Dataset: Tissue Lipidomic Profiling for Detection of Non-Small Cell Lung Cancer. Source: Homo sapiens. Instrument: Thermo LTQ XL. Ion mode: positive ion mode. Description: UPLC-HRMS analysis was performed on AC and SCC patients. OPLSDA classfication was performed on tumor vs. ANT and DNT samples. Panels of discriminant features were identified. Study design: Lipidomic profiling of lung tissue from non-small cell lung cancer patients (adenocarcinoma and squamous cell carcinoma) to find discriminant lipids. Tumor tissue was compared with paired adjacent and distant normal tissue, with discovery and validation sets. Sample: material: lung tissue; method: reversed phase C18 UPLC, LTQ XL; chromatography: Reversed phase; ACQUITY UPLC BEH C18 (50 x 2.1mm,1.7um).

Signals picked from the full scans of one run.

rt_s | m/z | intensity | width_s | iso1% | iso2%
1056 | 70.9349 | 4.4e3 | 8 | - | -
1056 | 356.3174 | 3.7e3 | 9 | - | -
1056 | 434.3220 | 3.7e3 | 26 | - | -
1056 | 283.6407 | 2.7e3 | 10 | - | -
1056 | 172.1337 | 2.7e3 | 14 | - | -
1056 | 981.8640 | 2.5e3 | 8 | - | -
1057 | 954.8435 | 6.0e3 | 12 | - | -
1057 | 350.2656 | 4.3e3 | 42 | - | -
1057 | 124.0386 | 3.4e3 | 15 | - | -
1057 | 369.3497 | 2.8e3 | 11 | - | -
1058 | 282.1241 | 2.1e3 | 14 | - | -
1059 | 197.2085 | 1.3e4 | 5 | - | -
1059 | 834.7877 | 5.0e3 | 7 | - | -
1059 | 808.7708 | 3.3e3 | 10 | - | -
1060 | 955.8483 | 5.0e3 | 12 | - | -
1060 | 429.7186 | 4.6e3 | 7 | - | -
1060 | 618.7978 | 4.0e3 | 13 | - | -
1060 | 86.0956 | 3.7e3 | 18 | - | -
1060 | 864.7994 | 3.3e3 | 6 | - | -
1060 | 256.1749 | 3.0e3 | 38 | - | -
1060 | 429.4040 | 2.2e3 | 5 | - | -
1060 | 796.5684 | 2.1e3 | 16 | - | -
1061 | 746.6770 | 7.7e3 | 7 | 54 | -
1061 | 199.1401 | 3.9e3 | 7 | - | -
1061 | 884.8043 | 3.7e3 | 16 | - | -
1061 | 910.8164 | 3.7e3 | 5 | - | -
1061 | 241.7208 | 3.0e3 | 13 | - | -
1061 | 980.8615 | 2.9e3 | 8 | - | -
1061 | 255.1951 | 2.4e3 | 13 | - | -
1061 | 808.7821 | 2.4e3 | 7 | - | -
1061 | 315.7124 | 2.3e3 | 7 | - | -
1061 | 429.3685 | 2.2e3 | 8 | - | -
1061 | 160.0965 | 1.8e3 | 17 | - | -
1062 | 279.1544 | 6.2e3 | 11 | - | -
1062 | 225.1503 | 4.5e3 | 12 | - | -
1062 | 195.1241 | 2.3e3 | 5 | - | -
1062 | 291.1991 | 2.2e3 | 11 | - | -
1063 | 104.1144 | 2.4e4 | 30 | - | -
1063 | 199.1449 | 8.1e3 | 17 | - | -
1063 | 746.6884 | 6.5e3 | 8 | - | -
